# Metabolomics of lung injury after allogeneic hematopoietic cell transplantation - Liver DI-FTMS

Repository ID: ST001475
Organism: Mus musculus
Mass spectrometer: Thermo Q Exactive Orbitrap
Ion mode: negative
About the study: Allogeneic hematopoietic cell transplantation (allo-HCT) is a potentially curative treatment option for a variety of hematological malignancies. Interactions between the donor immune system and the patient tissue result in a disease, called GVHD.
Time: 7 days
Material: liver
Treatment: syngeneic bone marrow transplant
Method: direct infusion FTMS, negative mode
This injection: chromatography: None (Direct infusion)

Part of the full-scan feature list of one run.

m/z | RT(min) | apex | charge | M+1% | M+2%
1452.690 | 5.66 | 1.8e5 | - | - | -
1141.822 | 5.66 | 1.7e5 | - | - | -
251.166 | 5.66 | 1.7e5 | - | - | -
1284.811 | 5.66 | 1.6e5 | - | - | -
1018.830 | 5.66 | 1.5e5 | - | - | -
1588.682 | 5.66 | 1.5e5 | - | - | -
1390.805 | 5.66 | 1.3e5 | - | - | -
1074.827 | 5.66 | 1.3e5 | - | - | -
1487.695 | 5.66 | 1.2e5 | - | - | -
820.855 | 5.66 | 1.0e5 | - | - | -
1053.835 | 5.66 | 8.3e4 | - | - | -
1184.816 | 5.66 | 8.3e4 | - | - | -
920.848 | 5.66 | 8.3e4 | - | - | -
1342.731 | 5.66 | 8.1e4 | - | - | -
1174.821 | 5.66 | 7.9e4 | - | - | -
1502.783 | 5.93 | 5.2e5 | - | - | -
1187.831 | 5.93 | 8.8e4 | - | - | -
737.589 | 5.93 | 8.6e4 | - | - | -
1556.791 | 5.93 | 7.4e4 | - | - | -
1304.807 | 6.02 | 5.2e6 | 1 | 24 | -
1370.799 | 6.02 | 4.5e6 | 1 | 23 | 27
1204.813 | 6.02 | 4.4e6 | 1 | 21 | 29
1404.802 | 6.02 | 4.2e6 | 1 | 24 | 28
1470.793 | 6.02 | 3.9e6 | 1 | 27 | 29
1270.806 | 6.02 | 3.3e6 | 1 | 23 | 29
1238.816 | 6.02 | 3.0e6 | - | - | -
1570.787 | 6.02 | 2.8e6 | 1 | 30 | 29
1504.795 | 6.02 | 2.5e6 | 1 | 29 | -
1536.785 | 6.02 | 2.1e6 | 1 | 28 | 27
1436.791 | 6.02 | 2.0e6 | - | - | -
1338.809 | 6.02 | 1.9e6 | 1 | 24 | 31
1104.820 | 6.02 | 1.7e6 | - | - | -
1336.797 | 6.02 | 1.2e6 | 1 | 26 | -
1170.812 | 6.02 | 1.1e6 | 1 | 21 | 33
1438.788 | 6.02 | 5.4e5 | 1 | 47 | -
1106.817 | 6.02 | 4.6e5 | - | - | -
1486.692 | 6.02 | 4.5e5 | - | - | -
1586.686 | 6.02 | 4.0e5 | 1 | 25 | -
1072.830 | 6.02 | 3.9e5 | - | - | -
1386.698 | 6.02 | 3.9e5 | - | - | -
1320.706 | 6.02 | 3.3e5 | 1 | 23 | 32
1520.694 | 6.02 | 3.0e5 | - | - | -
894.732 | 6.02 | 2.8e5 | 1 | 31 | -
768.547 | 6.02 | 2.7e5 | - | - | -
1552.684 | 6.02 | 2.7e5 | - | - | -
737.580 | 6.02 | 2.5e5 | 1 | 54 | -
1442.725 | 6.02 | 1.7e5 | - | - | -
1488.689 | 6.02 | 1.6e5 | - | - | -
1324.814 | 6.02 | 1.5e5 | - | - | -
1376.732 | 6.02 | 1.5e5 | - | - | -
1286.704 | 6.02 | 1.5e5 | - | - | -
656.503 | 6.02 | 1.5e5 | - | - | -
1388.695 | 6.02 | 1.3e5 | - | - | -
1220.713 | 6.02 | 1.3e5 | - | - | -
852.572 | 6.02 | 1.3e5 | 1 | 82 | -
1400.714 | 6.02 | 1.1e5 | - | - | -
1534.710 | 6.02 | 1.1e5 | - | - | -
1224.820 | 6.02 | 1.1e5 | - | - | -
1490.800 | 6.02 | 1.1e5 | - | - | -
152.312 | 6.02 | 1.0e5 | - | - | -
1522.691 | 6.02 | 9.6e4 | - | - | -
1004.826 | 6.02 | 9.4e4 | - | - | -
654.496 | 6.02 | 9.4e4 | - | - | -
156.090 | 6.02 | 9.3e4 | - | - | -
1554.680 | 6.02 | 9.1e4 | - | - | -
1508.716 | 6.02 | 9.0e4 | - | - | -
196.843 | 6.02 | 8.5e4 | - | - | -
1358.816 | 6.02 | 8.4e4 | - | - | -
854.598 | 6.02 | 8.4e4 | - | - | -
1410.698 | 6.02 | 8.1e4 | - | - | -
163.422 | 6.02 | 7.1e4 | - | - | -
219.174 | 6.11 | 4.7e5 | - | - | -
1420.700 | 6.11 | 3.7e5 | 1 | 23 | 34
1307.808 | 6.11 | 3.6e5 | - | - | -
1507.795 | 6.11 | 2.4e5 | - | - | -
869.566 | 6.11 | 2.2e5 | - | - | -
1184.807 | 6.11 | 2.0e5 | - | - | -
719.588 | 6.11 | 1.9e5 | - | - | -
851.588 | 6.11 | 1.9e5 | 1 | 73 | 56
1254.714 | 6.11 | 1.4e5 | - | - | -
1334.722 | 6.11 | 1.2e5 | - | - | -
808.587 | 6.11 | 1.0e5 | - | - | -
1524.801 | 6.11 | 1.0e5 | - | - | -
815.521 | 6.11 | 9.0e4 | - | - | -
651.477 | 6.11 | 8.3e4 | - | - | -
806.589 | 6.11 | 8.1e4 | - | - | -
829.569 | 6.11 | 7.8e4 | - | - | -
219.176 | 6.20 | 4.3e6 | 1 | 14 | -
817.536 | 6.20 | 9.9e5 | - | - | -
793.536 | 6.20 | 9.4e5 | - | - | -
920.750 | 6.20 | 3.4e5 | 1 | 70 | -
892.726 | 6.20 | 3.2e5 | - | - | -
916.726 | 6.20 | 3.1e5 | - | - | -
826.584 | 6.20 | 2.6e5 | - | - | -
892.723 | 6.20 | 2.6e5 | - | - | -
1284.800 | 6.20 | 2.6e5 | - | - | -
898.746 | 6.20 | 2.4e5 | 1 | 85 | 72
1350.792 | 6.20 | 2.3e5 | - | - | -
867.552 | 6.20 | 2.3e5 | - | - | -
768.533 | 6.20 | 2.2e5 | - | - | -
